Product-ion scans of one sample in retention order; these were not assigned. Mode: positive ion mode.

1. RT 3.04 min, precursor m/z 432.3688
mz <- c(263.2372, 281.2477, 245.2261, 387.3109, 109.9959, 197.0971, 179.1400, 207.1733, 388.0183, 291.0410, 314.1372, 392.9642, 424.3880, 111.9228)
intensity <- c(1000, 732, 330, 272, 114, 103, 66, 65, 61, 61, 55, 51, 44, 43)

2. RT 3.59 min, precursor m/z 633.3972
mz <- c(451.1946, 301.1051, 345.1313, 257.0790, 389.1596, 213.0530, 407.1700, 363.1412, 197.0978)
intensity <- c(1000, 163, 145, 98, 81, 73, 72, 42, 41)

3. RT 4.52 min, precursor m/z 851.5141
mz <- c(440.2770, 412.2455, 422.2665, 394.2351, 515.3439, 543.3743, 454.2913)
intensity <- c(1000, 710, 287, 281, 94, 60, 44)

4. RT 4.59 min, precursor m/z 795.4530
mz <- c(412.2459, 384.2146, 394.2354, 366.2042, 515.3449, 487.3141, 426.2614)
intensity <- c(1000, 782, 357, 252, 113, 112, 44)

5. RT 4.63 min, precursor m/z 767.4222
mz <- c(384.2147, 366.2044, 487.3139, 398.2306)
intensity <- c(1000, 336, 131, 51)

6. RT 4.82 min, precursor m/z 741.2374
mz <- c(569.1527, 398.0881, 512.1263, 696.2233, 197.0956, 586.1801, 695.2316, 713.2421, 551.1502, 541.1583, 455.1078, 453.6917, 519.7543, 524.1233, 315.7477, 305.7011, 343.0983, 387.0988, 364.2964, 519.1512, 323.3694, 212.1407)
intensity <- c(1000, 219, 183, 177, 158, 137, 131, 98, 93, 93, 88, 73, 72, 72, 68, 68, 66, 65, 63, 62, 61, 57)

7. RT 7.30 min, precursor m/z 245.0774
mz <- c(155.0814, 83.0601, 185.0927, 110.0009, 197.0958, 113.0351)
intensity <- c(1000, 248, 113, 101, 76, 67)

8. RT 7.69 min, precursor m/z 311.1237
mz <- c(203.0817, 131.0603, 221.0921, 213.1247, 145.0758, 197.0959, 166.0864, 110.0015, 228.0963, 195.1134, 82.9691, 77.0165, 136.9672, 114.1281, 147.1432)
intensity <- c(1000, 603, 583, 313, 216, 132, 123, 113, 66, 65, 48, 48, 45, 43, 42)

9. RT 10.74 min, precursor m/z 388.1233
mz <- c(256.0818, 110.0040, 197.0955, 124.0390, 233.9680, 200.0204, 104.8686, 267.2786, 173.7988, 307.3456, 99.9718)
intensity <- c(1000, 208, 180, 139, 69, 68, 65, 62, 61, 59, 54)

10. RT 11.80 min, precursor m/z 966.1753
mz <- c(664.1166, 524.0577, 542.0670, 844.1299, 428.0345)
intensity <- c(1000, 610, 538, 135, 91)

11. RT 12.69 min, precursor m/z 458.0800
mz <- c(325.0439, 197.1007, 130.0391, 213.0158, 283.0370, 236.0553, 248.0131, 308.0062, 324.9188, 129.0754, 396.4313, 263.2780, 206.8959, 148.1665, 142.8867, 218.9469)
intensity <- c(1000, 106, 100, 63, 53, 52, 51, 49, 48, 46, 46, 43, 42, 41, 41, 41)

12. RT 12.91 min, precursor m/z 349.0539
mz <- c(137.0456, 233.0668, 197.1040, 110.0043, 300.1051, 119.0349, 92.0466, 160.1234, 249.2775)
intensity <- c(1000, 181, 129, 122, 72, 68, 60, 49, 48)

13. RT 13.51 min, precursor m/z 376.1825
mz <- c(175.1188, 110.0045, 212.1027, 158.0934, 197.1012, 201.1340, 247.1399, 157.1430, 340.1691, 246.1569, 260.8314, 338.8866, 165.1712, 242.9481, 321.0968)
intensity <- c(1000, 169, 157, 135, 114, 111, 96, 83, 70, 59, 55, 55, 55, 53, 47)

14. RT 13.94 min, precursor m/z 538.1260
mz <- c(334.0527, 409.0861, 306.0575, 231.0439, 317.0263, 197.0975, 404.9186, 290.2614, 157.9452, 434.7524, 391.3424, 213.9768)
intensity <- c(1000, 385, 370, 281, 122, 118, 56, 46, 44, 42, 41, 41)

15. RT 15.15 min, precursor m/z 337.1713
mz <- c(217.1294, 173.1394, 257.1602, 110.0057, 197.0918)
intensity <- c(1000, 409, 125, 49, 44)

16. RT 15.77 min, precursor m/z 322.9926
mz <- c(207.0053, 127.0387, 280.8862, 225.0156, 298.8969)
intensity <- c(1000, 182, 115, 106, 65)

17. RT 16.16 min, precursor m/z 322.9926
mz <- c(207.0054, 127.0383, 281.8882, 197.0904, 225.0163, 110.0061, 280.8877, 299.8945, 298.8971, 109.0277)
intensity <- c(1000, 178, 121, 113, 106, 106, 69, 69, 61, 41)

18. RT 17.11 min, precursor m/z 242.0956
mz <- c(121.0759, 197.0938, 110.0064, 214.9021, 142.9811, 103.9638, 218.9673)
intensity <- c(1000, 218, 170, 73, 69, 67, 62)

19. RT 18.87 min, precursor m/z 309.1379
mz <- c(188.0740, 170.0632, 197.0896, 110.0069, 222.2803, 236.7335, 227.1649)
intensity <- c(1000, 122, 106, 99, 43, 41, 41)

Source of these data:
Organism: Schizosaccharomyces pombe
Mass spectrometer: LTQ Orbitrap Classic (Thermo Scientific)
Material: cell extract
Project: MetaboLights MTBLS316 - GNPS Specific biomarkers for stochastic division patterns and starvation-induced quiescence under limited glucose levels in fission yeast
